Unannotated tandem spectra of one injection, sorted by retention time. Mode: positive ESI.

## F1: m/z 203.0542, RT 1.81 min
203.054:100 163.064:5 145.049:13 85.027:11

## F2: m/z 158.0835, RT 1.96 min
158.084:100 130.088:4 112.095:5 111.094:15 83.058:7

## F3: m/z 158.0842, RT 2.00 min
158.084:100 112.076:5 111.091:8

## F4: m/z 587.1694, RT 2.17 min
587.169:100 425.103:4 344.094:6 272.071:10 263.066:20 237.023:4 219.020:4 200.053:8 191.042:8 182.036:18 164.037:4 152.019:5 145.054:4 140.023:4 127.041:9 85.024:10

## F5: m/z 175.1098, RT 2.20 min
175.109:93 159.083:7 158.082:100 130.054:12 129.102:7 85.044:4 84.042:43 83.058:2

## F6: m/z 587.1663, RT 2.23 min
587.169:100 506.148:5 344.087:9 279.037:4 272.066:16 263.067:27 254.060:9 191.042:9 182.036:17 145.045:6

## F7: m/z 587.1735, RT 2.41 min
587.172:100 344.090:12 272.066:15 263.068:20 219.035:8 200.054:8 191.040:9 182.036:11 161.028:7 145.055:5

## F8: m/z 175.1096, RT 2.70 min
175.110:96 159.084:11 158.083:100 131.053:2 130.053:11 129.106:13 85.036:4 84.043:78

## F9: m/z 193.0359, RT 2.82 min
175.023:53 158.020:13 157.014:40 139.002:84 138.066:100 129.017:61 123.043:32 111.007:34 110.067:18 109.038:13 87.004:12 83.060:17

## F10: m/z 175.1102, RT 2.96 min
175.111:96 159.086:3 158.083:100 130.053:8 129.102:9 84.043:31

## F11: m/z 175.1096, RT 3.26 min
175.109:100 159.086:4 158.083:92 130.053:17 129.102:14 84.043:37

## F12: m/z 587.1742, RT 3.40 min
587.175:100 344.089:5 291.030:2 272.067:10 263.066:22 261.029:4 254.060:4 219.019:3 213.009:2 201.014:2 200.044:5 191.042:11 182.040:14 173.032:2 170.998:2 170.030:3 155.031:2 153.030:2 147.032:3 127.042:4 97.022:3

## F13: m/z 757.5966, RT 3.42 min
730.245:6 650.222:4 649.216:12 488.186:9 487.169:37 327.126:4 326.119:17 325.118:100 289.097:10 247.079:3 164.059:6 163.062:72 146.052:9 145.051:88 127.040:26 109.029:11 97.027:20 91.037:6 86.031:4 85.028:32

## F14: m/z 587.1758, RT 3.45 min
587.172:100 506.128:2 346.081:4 344.089:8 272.068:9 264.077:3 263.069:14 261.035:3 254.055:5 237.034:2 202.031:2 201.008:2 200.051:13 191.041:10 182.036:13 155.030:4 152.023:3 145.050:4 140.022:4 127.043:3

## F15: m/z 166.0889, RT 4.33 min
166.089:44 149.064:3 121.085:10 120.082:100 119.071:3 105.043:7 104.056:7 103.054:63 95.047:7 93.068:4 91.052:9 79.052:4 77.036:6

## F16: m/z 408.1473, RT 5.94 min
408.147:22 329.114:4 322.103:2 321.121:4 320.113:100 311.107:4 287.067:5 269.057:2 241.086:11 235.084:26 232.077:12 217.073:92 204.065:6 201.075:3 196.053:4 195.086:4 194.081:4 175.054:8 166.050:9 153.044:9 144.039:5 135.034:3

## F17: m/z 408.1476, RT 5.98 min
408.147:17 329.109:2 321.113:10 320.114:100 311.114:3 287.068:4 273.052:3 241.084:15 235.086:19 232.077:10 218.077:2 217.072:98 204.071:3 195.086:3 194.087:3 175.053:10 166.050:7 153.040:5 144.038:6 138.063:3 136.033:2 122.044:6

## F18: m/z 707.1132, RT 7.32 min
707.113:48 685.078:9 667.058:8 622.095:7 515.053:8 487.077:18 478.063:15 460.100:6 459.087:20 363.033:8 345.027:8 290.072:8 289.078:30 213.012:7 205.054:8 179.064:9 163.039:11 153.019:11 151.036:13 140.044:7 139.041:100

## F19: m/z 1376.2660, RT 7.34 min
1376.266:2 919.175:4 918.181:11 917.178:27 461.101:3 460.095:17 459.095:81 307.086:8 290.077:5 289.074:26 153.019:5 151.040:20 140.043:8 139.040:100

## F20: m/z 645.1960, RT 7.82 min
645.187:25 319.087:4 301.075:5 176.111:9 175.108:100 163.039:5 159.081:5 158.082:31 151.044:12 139.040:5 130.051:7 129.102:7

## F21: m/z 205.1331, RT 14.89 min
205.132:100 178.121:20

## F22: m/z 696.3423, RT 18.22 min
696.342:24 639.315:6 638.309:31 637.305:100 582.245:8 581.242:19 526.185:3 525.180:10 469.119:2 394.085:3 393.088:12 337.024:18 239.045:4 189.163:2 147.115:6 83.047:3

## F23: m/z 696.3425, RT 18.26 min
696.342:32 659.283:2 639.310:7 638.309:32 637.309:100 582.259:6 581.247:17 526.181:2 525.180:8 394.087:2 393.086:12 337.027:17 239.045:4 161.133:2 147.120:12

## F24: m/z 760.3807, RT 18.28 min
756.451:5 638.299:5 126.067:27 125.075:28 124.087:100 123.087:9

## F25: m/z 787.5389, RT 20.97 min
787.540:18 664.464:6 663.463:14 607.394:4 495.267:4 126.071:13 125.081:100 124.088:36 123.091:24

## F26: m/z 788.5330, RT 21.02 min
788.533:17 786.536:5 665.458:3 664.462:4 663.457:12 495.266:3 126.075:10 125.081:100 124.089:35 123.092:18

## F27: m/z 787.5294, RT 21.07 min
787.534:24 785.524:4 664.460:7 663.454:11 551.334:4 495.269:5 126.070:20 125.081:100 124.088:40 123.095:26

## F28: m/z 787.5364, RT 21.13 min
787.525:22 785.547:5 664.469:9 663.456:14 495.272:5 126.072:15 125.081:100 124.086:31 123.093:39

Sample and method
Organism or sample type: Bjerkandera adusta
Medium: tea-based medium
Treatment: EGCG bioconversion by fungus
Data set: 15 fungal isolates bioconversion EGCG
